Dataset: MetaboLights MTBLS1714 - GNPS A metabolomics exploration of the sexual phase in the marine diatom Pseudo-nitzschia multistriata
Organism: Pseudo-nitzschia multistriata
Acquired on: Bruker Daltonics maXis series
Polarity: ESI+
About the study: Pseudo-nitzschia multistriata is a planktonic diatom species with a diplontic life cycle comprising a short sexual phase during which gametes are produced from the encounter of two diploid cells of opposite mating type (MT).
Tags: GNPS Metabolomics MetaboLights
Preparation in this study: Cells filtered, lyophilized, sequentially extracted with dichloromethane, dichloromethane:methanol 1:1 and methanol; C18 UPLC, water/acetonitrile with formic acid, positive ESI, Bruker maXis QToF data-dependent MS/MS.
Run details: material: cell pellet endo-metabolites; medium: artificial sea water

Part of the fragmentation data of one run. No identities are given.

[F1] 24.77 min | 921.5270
#mz	int
483.2176	46
509.1724	44
522.1802	59
523.1873	55
537.2047	114
538.2075	51
625.2209	999
626.2242	377
627.2195	337
628.2216	90
642.2239	72
643.2302	329
644.2340	148
645.2278	127
903.5175	138
904.5213	78
905.5182	75
921.5275	70

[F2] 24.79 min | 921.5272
#mz	int
478.1914	58
483.2164	65
493.1772	82
522.1804	80
523.1876	74
537.2039	164
625.2214	999
626.2244	389
627.2206	335
628.2213	105
642.2231	70
643.2313	372
644.2350	143
645.2299	131
903.5184	142
904.5218	92
905.5191	76
921.5269	66

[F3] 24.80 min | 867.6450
#mz	int
417.2074	95
431.1866	277
432.1940	80
433.2384	374
434.2456	81
445.2027	382
446.2102	244
447.2178	257
459.2184	640
460.2257	809
461.2332	575
473.2333	164
477.2281	78
505.2238	362
519.2398	87
533.2549	864
592.2680	230
593.2761	999

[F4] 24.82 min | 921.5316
#mz	int
464.1756	51
493.1778	51
509.1735	51
522.1812	76
523.1885	59
537.2051	134
625.2217	999
626.2249	400
627.2205	337
628.2221	73
642.2258	53
643.2316	353
644.2349	151
645.2303	127
903.5200	144
904.5218	96
905.5211	64
921.5310	60

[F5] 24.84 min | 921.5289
#mz	int
464.1736	42
493.1777	53
509.1712	52
522.1802	66
523.1870	53
537.2041	140
625.2208	999
626.2239	389
627.2191	376
628.2208	104
642.2222	64
643.2306	344
644.2337	143
645.2297	124
903.5167	146
904.5207	100
905.5198	70
921.5287	67

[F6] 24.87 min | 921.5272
#mz	int
509.1724	59
522.1807	85
523.1877	63
537.2053	160
538.2083	67
539.2032	58
625.2206	999
626.2233	424
627.2195	390
628.2188	104
642.2216	65
643.2305	391
644.2330	160
645.2292	127
903.5180	174
904.5211	102
905.5194	83
921.5301	64

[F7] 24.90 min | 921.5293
#mz	int
464.1752	47
509.1721	58
522.1793	63
523.1864	64
537.2048	126
538.2079	50
625.2206	999
626.2237	402
627.2188	350
628.2220	112
642.2216	68
643.2307	367
644.2332	165
645.2302	135
903.5185	174
904.5200	82
905.5160	56
921.5273	72

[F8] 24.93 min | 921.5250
#mz	int
483.2158	69
507.1580	68
509.1723	69
522.1799	85
523.1877	90
537.2050	169
538.2086	66
625.2209	999
626.2241	403
627.2195	370
628.2208	113
643.2303	398
644.2336	175
645.2297	139
903.5172	186
904.5207	104
905.5166	84
921.5280	66

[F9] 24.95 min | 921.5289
#mz	int
493.1786	58
522.1805	83
523.1878	72
537.2049	158
538.2088	59
539.2044	60
625.2216	999
626.2245	407
627.2206	358
628.2231	101
642.2225	67
643.2313	384
644.2336	158
645.2303	107
903.5179	148
904.5219	112
905.5185	83
921.5298	71

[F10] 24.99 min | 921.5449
#mz	int
483.2177	57
493.1776	57
495.1588	56
507.1571	54
509.1725	69
522.1819	83
523.1860	62
537.2048	183
625.2210	999
626.2239	385
627.2206	346
628.2224	86
643.2320	353
644.2350	137
645.2307	104
903.5190	168
904.5219	83
905.5184	72

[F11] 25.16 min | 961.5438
#mz	int
510.2019	215
511.2069	103
524.2167	138
525.2186	61
539.2409	354
540.2438	141
615.2587	175
616.2605	98
637.2385	58
893.5554	999
893.6632	48
894.5580	569
895.5626	223
915.5391	188
916.5400	162

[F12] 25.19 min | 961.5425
#mz	int
510.2030	222
511.2049	53
524.2180	120
525.2197	38
539.2409	334
540.2458	176
541.2460	38
615.2570	229
616.2609	62
636.2307	48
637.2375	67
893.5540	999
893.6627	58
894.5577	609
895.5604	199
915.5358	198
916.5398	105

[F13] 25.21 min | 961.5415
#mz	int
509.1949	45
510.2025	264
511.2069	83
524.2170	123
539.2415	442
540.2452	142
615.2585	167
616.2615	69
637.2394	79
893.5552	999
893.6630	37
894.5594	663
895.5602	194
896.5613	46
915.5380	197
916.5395	82
917.5423	38

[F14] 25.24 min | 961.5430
#mz	int
510.2021	181
511.2055	99
524.2174	106
525.2227	46
539.2413	392
540.2441	147
615.2582	172
616.2623	72
637.2374	85
893.5551	999
894.5582	671
895.5594	212
896.5667	46
915.5379	233
916.5413	140
917.5446	44

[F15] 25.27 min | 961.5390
#mz	int
510.2027	241
511.2062	77
524.2178	129
525.2211	40
539.2416	362
540.2461	94
615.2579	179
616.2598	55
637.2375	66
893.5554	999
894.5587	590
895.5603	205
915.5379	186
916.5408	89

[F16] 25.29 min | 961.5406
#mz	int
510.2021	247
511.2048	69
524.2171	122
525.2206	39
538.2341	35
539.2407	342
540.2449	143
560.2146	34
615.2569	191
616.2590	79
637.2355	62
638.2409	47
893.5540	999
894.5571	634
895.5596	183
915.5350	170
916.5366	144
917.5443	39

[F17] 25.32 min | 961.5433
#mz	int
510.2012	187
511.2047	73
524.2168	76
525.2204	72
539.2415	387
540.2442	122
615.2577	177
616.2607	57
636.2302	43
637.2399	58
887.5587	34
893.5538	999
894.5576	712
895.5609	156
896.5615	34
915.5346	209
916.5396	133
917.5389	52

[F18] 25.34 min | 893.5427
#mz	int
495.1799	37
509.1949	48
510.2023	261
511.2063	96
512.2104	22
523.2098	33
524.2180	139
525.2202	45
538.2331	28
539.2419	748
540.2451	273
541.2477	43
583.2317	31
614.2496	29
615.2576	429
616.2613	160
617.2641	36
893.5549	999

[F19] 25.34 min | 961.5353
#mz	int
503.2429	54
510.2036	263
511.2043	67
523.2105	42
524.2181	133
539.2414	393
540.2438	114
615.2572	170
616.2603	97
636.2311	40
637.2359	40
893.5544	999
894.5585	623
895.5608	167
915.5372	177
916.5407	127
917.5414	42
959.6285	39

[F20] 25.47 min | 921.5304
#mz	int
495.1575	136
507.1557	68
509.1728	81
522.1821	106
523.1893	136
537.2050	237
539.2054	92
625.2198	291
626.2213	100
627.2211	61
642.2206	88
643.2318	999
644.2335	458
645.2297	389
646.2346	118
886.5567	99
887.5646	74
921.5276	375

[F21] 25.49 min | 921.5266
#mz	int
495.1612	50
507.1588	62
509.1753	67
521.1761	52
522.1818	79
523.1860	100
537.2059	191
538.2084	81
539.2045	63
625.2220	250
626.2254	100
627.2188	88
642.2255	104
643.2316	999
644.2351	350
645.2309	320
646.2311	86
921.5295	394

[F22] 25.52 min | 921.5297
#mz	int
475.2115	55
495.1579	85
507.1583	61
509.1733	90
522.1806	93
523.1891	101
537.2059	240
538.2080	98
539.2045	75
625.2214	300
626.2253	91
627.2203	90
642.2252	124
643.2321	999
644.2346	431
645.2311	342
646.2337	101
921.5298	435

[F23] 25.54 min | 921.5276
#mz	int
495.1578	62
496.1657	64
509.1713	83
510.1771	69
522.1809	106
523.1882	121
537.2043	212
538.2079	91
539.2036	80
625.2206	239
626.2219	75
627.2197	89
642.2227	124
643.2306	999
644.2341	413
645.2300	335
646.2316	102
921.5289	386

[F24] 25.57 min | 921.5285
#mz	int
495.1579	97
496.1645	76
507.1587	78
509.1730	116
510.1790	66
522.1808	98
523.1866	82
537.2048	230
538.2076	82
539.2044	73
625.2210	252
626.2239	109
642.2230	134
643.2306	999
644.2334	393
645.2294	320
646.2319	98
921.5284	448

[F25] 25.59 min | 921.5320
#mz	int
494.1868	53
495.1588	75
507.1584	66
509.1704	57
522.1823	88
523.1888	96
537.2053	183
538.2076	83
555.2156	53
625.2209	229
626.2247	88
627.2191	74
642.2243	107
643.2318	999
644.2346	364
645.2297	349
646.2328	82
921.5293	384

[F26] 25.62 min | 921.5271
#mz	int
495.1577	62
496.1660	67
507.1578	73
509.1728	67
522.1813	100
523.1871	112
537.2050	205
538.2087	89
539.2048	65
625.2213	236
626.2253	88
627.2207	87
642.2236	134
643.2317	999
644.2346	410
645.2310	338
646.2327	91
921.5297	411

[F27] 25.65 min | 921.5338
#mz	int
495.1576	102
496.1641	86
507.1577	96
509.1718	100
522.1807	123
523.1883	116
537.2053	253
538.2078	97
539.2023	96
625.2203	260
626.2239	117
627.2195	91
642.2229	130
643.2312	999
644.2341	403
645.2302	334
646.2332	115
921.5288	467

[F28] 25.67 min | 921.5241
#mz	int
495.1566	105
496.1629	98
507.1582	105
509.1712	118
522.1797	121
523.1877	162
537.2034	264
538.2068	122
539.2023	89
625.2214	241
626.2238	90
627.2204	76
642.2239	100
643.2312	999
644.2336	405
645.2300	334
646.2308	79
921.5287	394

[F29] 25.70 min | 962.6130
#mz	int
445.2014	133
457.2384	119
459.2174	138
460.2258	267
461.2327	165
503.2429	140
515.2439	89
531.2413	98
536.2429	122
537.2499	170
551.2654	109
591.2597	999
592.2648	388
683.3088	136
684.3169	102
869.5551	247
870.5588	162
962.6151	886

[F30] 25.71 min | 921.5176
#mz	int
495.1597	75
496.1642	58
509.1716	83
522.1798	99
523.1885	89
524.1871	51
537.2050	217
538.2093	66
539.2032	59
625.2213	266
626.2244	97
627.2189	79
642.2238	123
643.2318	999
644.2345	400
645.2295	330
646.2323	92
921.5287	392

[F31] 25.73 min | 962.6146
#mz	int
444.2307	115
445.2022	125
459.2171	103
460.2253	287
461.2322	127
503.2430	104
505.2240	111
536.2433	138
537.2505	156
550.2598	150
551.2656	98
591.2604	999
592.2635	397
683.3104	147
684.3154	111
869.5568	269
870.5590	147
962.6151	856

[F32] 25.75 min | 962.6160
#mz	int
445.2023	180
459.2179	163
460.2255	276
461.2313	195
503.2443	137
505.2224	114
531.2383	113
536.2430	175
537.2508	192
550.2587	146
551.2659	140
591.2600	999
592.2634	432
683.3088	170
684.3133	123
869.5569	314
870.5611	198
962.6144	992

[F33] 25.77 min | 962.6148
#mz	int
445.2032	126
459.2181	132
460.2247	284
461.2298	182
503.2433	98
505.2238	113
531.2387	126
536.2447	114
537.2502	215
550.2591	140
551.2642	119
591.2603	998
592.2634	437
683.3090	179
684.3149	121
869.5562	251
870.5598	212
962.6145	999

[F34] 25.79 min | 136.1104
#mz	int
106.0651	52
120.0808	135
121.0894	128
122.0845	54
134.0974	102
136.1122	999

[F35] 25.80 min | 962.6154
#mz	int
445.2027	103
459.2182	91
460.2253	280
461.2315	183
485.2333	114
503.2449	105
505.2238	101
536.2451	108
537.2506	177
550.2603	109
551.2668	136
591.2604	999
592.2634	405
683.3104	117
684.3159	103
869.5574	244
870.5610	145
962.6151	877

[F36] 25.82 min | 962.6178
#mz	int
445.2030	207
459.2175	133
460.2261	448
461.2309	231
485.2351	120
503.2445	121
505.2232	115
531.2385	127
536.2439	141
537.2517	265
550.2600	136
551.2660	175
591.2609	999
592.2641	365
683.3110	182
869.5573	311
870.5608	178
962.6162	991

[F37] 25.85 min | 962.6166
#mz	int
445.2029	164
459.2168	108
460.2254	336
461.2302	170
485.2324	136
505.2220	157
531.2383	116
536.2447	108
537.2511	169
550.2588	115
551.2662	117
591.2603	999
592.2631	374
683.3083	144
684.3167	100
869.5563	258
870.5595	156
962.6148	892

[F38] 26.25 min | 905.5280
#mz	int
429.1716	141
430.1773	94
431.2249	112
443.1856	206
444.1944	189
445.2024	136
457.2024	172
458.2096	304
459.2176	445
460.2231	139
503.2095	132
517.2209	77
531.2401	115
567.2133	83
627.2362	300
628.2377	143
629.2354	103
905.5356	999

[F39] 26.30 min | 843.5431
#mz	int
405.2089	84
420.2289	69
447.2197	67
460.2261	48
473.1974	74
474.2026	42
488.2196	109
491.2071	75
503.2431	399
504.2467	152
521.2548	48
565.2443	999
566.2488	305
567.2504	67
843.5413	173

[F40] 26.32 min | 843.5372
#mz	int
405.2091	95
406.2118	50
420.2309	66
447.2185	55
460.2244	66
473.1961	69
487.2132	48
488.2209	114
489.2241	51
491.2083	51
503.2449	515
504.2469	183
521.2551	60
565.2449	999
566.2473	331
567.2496	55
843.5433	204

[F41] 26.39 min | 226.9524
#mz	int
90.9769	999
162.9925	97
164.9912	92
172.9889	138

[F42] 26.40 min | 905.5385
#mz	int
443.1866	134
444.1922	118
445.2023	108
457.2033	129
458.2108	233
459.2169	250
460.2233	140
479.1639	157
480.1689	115
493.1783	156
494.1867	169
495.1900	118
567.2157	313
568.2200	118
626.2303	105
627.2369	517
628.2377	192
905.5347	999

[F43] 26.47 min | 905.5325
#mz	int
458.2092	107
459.2171	255
460.2225	93
479.1636	219
480.1692	115
481.1747	79
493.1801	197
494.1861	284
495.1905	137
539.1866	87
567.2157	405
568.2178	124
569.2144	123
626.2291	110
627.2366	544
628.2391	245
629.2355	175
905.5349	999

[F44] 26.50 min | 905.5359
#mz	int
459.2176	258
460.2228	128
479.1632	252
480.1681	143
481.1622	102
493.1796	197
494.1864	290
495.1923	212
496.1899	90
539.1847	115
567.2156	350
568.2195	177
569.2140	119
626.2274	106
627.2368	505
628.2385	221
629.2337	168
905.5336	999

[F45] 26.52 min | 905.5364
#mz	int
459.2181	232
460.2235	137
479.1640	251
480.1686	151
481.1741	95
493.1788	221
494.1860	314
495.1919	218
496.1900	109
539.1858	101
567.2164	410
568.2197	149
569.2133	129
626.2293	125
627.2369	577
628.2386	197
629.2365	185
905.5347	999

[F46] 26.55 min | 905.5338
#mz	int
459.2186	215
460.2237	119
479.1638	241
480.1694	143
481.1741	106
493.1801	239
494.1869	305
495.1925	215
496.1865	109
539.1846	126
567.2165	472
568.2207	171
569.2145	149
626.2300	136
627.2375	597
628.2399	229
629.2365	200
905.5361	999

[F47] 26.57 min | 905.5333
#mz	int
459.2172	210
460.2234	106
479.1629	257
480.1687	134
481.1735	107
493.1793	226
494.1859	323
495.1914	212
496.1887	93
539.1847	110
567.2153	508
568.2189	162
569.2133	163
626.2288	143
627.2362	559
628.2391	253
629.2346	210
905.5341	999

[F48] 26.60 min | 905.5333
#mz	int
459.2176	283
460.2228	147
479.1637	310
480.1685	182
481.1705	120
493.1789	288
494.1862	378
495.1909	260
496.1864	138
539.1839	150
567.2158	519
568.2191	196
569.2143	167
626.2292	126
627.2366	628
628.2387	256
629.2352	228
905.5338	999

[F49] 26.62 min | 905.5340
#mz	int
459.2184	249
460.2233	135
479.1635	315
480.1687	178
481.1706	118
493.1794	289
494.1861	382
495.1916	295
496.1882	118
539.1844	161
567.2163	522
568.2193	196
569.2151	153
626.2295	135
627.2371	551
628.2395	250
629.2360	193
905.5350	999

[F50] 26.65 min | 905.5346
#mz	int
459.2177	259
460.2239	130
479.1631	326
480.1682	187
481.1737	125
493.1789	287
494.1858	401
495.1915	313
496.1874	122
539.1843	153
567.2159	539
568.2189	194
569.2141	163
626.2293	136
627.2364	639
628.2393	263
629.2346	208
905.5337	999

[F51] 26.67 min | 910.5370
#mz	int
459.2173	101
460.2208	117
481.1609	122
482.1655	142
495.1811	126
496.1813	220
497.1886	191
498.1938	91
541.1818	70
569.2136	210
570.2167	292
628.2318	70
629.2336	296
630.2382	326
843.6468	81
907.5319	111
908.5363	999
910.5402	80

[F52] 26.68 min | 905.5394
#mz	int
459.2177	240
460.2227	115
479.1635	290
480.1690	151
481.1739	125
493.1793	275
494.1858	371
495.1917	254
496.1871	122
539.1844	138
567.2156	515
568.2184	185
569.2136	170
626.2291	150
627.2362	597
628.2386	240
629.2353	217
905.5337	999

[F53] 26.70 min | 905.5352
#mz	int
459.2178	228
460.2234	131
479.1637	302
480.1682	153
481.1753	107
493.1791	263
494.1863	353
495.1912	256
496.1863	119
539.1846	131
567.2156	532
568.2195	172
569.2139	160
626.2288	147
627.2365	639
628.2388	258
629.2354	202
905.5339	999

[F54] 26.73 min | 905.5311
#mz	int
459.2178	232
460.2236	122
479.1634	300
480.1681	161
481.1706	117
493.1792	271
494.1859	389
495.1914	245
496.1866	118
539.1839	139
567.2155	503
568.2185	186
569.2141	164
626.2296	142
627.2364	638
628.2388	245
629.2349	208
905.5336	999

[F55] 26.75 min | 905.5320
#mz	int
459.2176	255
460.2234	135
479.1631	349
480.1680	182
481.1685	117
493.1790	304
494.1856	421
495.1909	287
496.1876	123
539.1841	153
567.2154	533
568.2188	200
569.2142	170
626.2294	139
627.2365	649
628.2395	252
629.2352	217
905.5342	999

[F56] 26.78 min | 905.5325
#mz	int
459.2179	221
460.2235	115
479.1635	281
480.1688	157
481.1736	106
493.1788	256
494.1859	362
495.1915	255
496.1867	115
539.1845	125
567.2158	487
568.2190	191
569.2142	155
626.2292	140
627.2365	662
628.2392	261
629.2346	208
905.5341	999

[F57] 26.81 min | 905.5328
#mz	int
459.2178	189
460.2240	103
479.1638	248
480.1686	139
481.1743	101
493.1796	238
494.1862	305
495.1914	206
496.1876	99
539.1846	113
567.2164	471
568.2195	178
569.2148	155
626.2300	146
627.2377	626
628.2399	250
629.2366	212
905.5354	999

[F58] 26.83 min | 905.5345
#mz	int
459.2182	277
460.2239	159
479.1639	355
480.1686	195
481.1727	132
493.1797	325
494.1863	445
495.1920	294
496.1870	137
539.1848	155
567.2164	561
568.2195	203
569.2143	169
626.2297	149
627.2371	639
628.2391	241
629.2355	210
905.5350	999

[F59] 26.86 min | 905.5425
#mz	int
459.2177	202
460.2237	126
479.1637	290
480.1690	155
481.1674	96
493.1793	261
494.1863	355
495.1919	233
496.1876	113
539.1851	129
567.2163	517
568.2198	183
569.2143	156
626.2292	144
627.2370	670
628.2397	258
629.2361	211
905.5349	999

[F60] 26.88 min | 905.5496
#mz	int
459.2186	312
460.2243	170
465.1492	121
479.1639	408
480.1692	241
481.1733	168
493.1797	369
494.1867	506
495.1914	338
496.1866	163
539.1849	173
567.2167	758
568.2200	278
569.2151	255
626.2300	212
627.2375	999
628.2397	415
629.2361	337
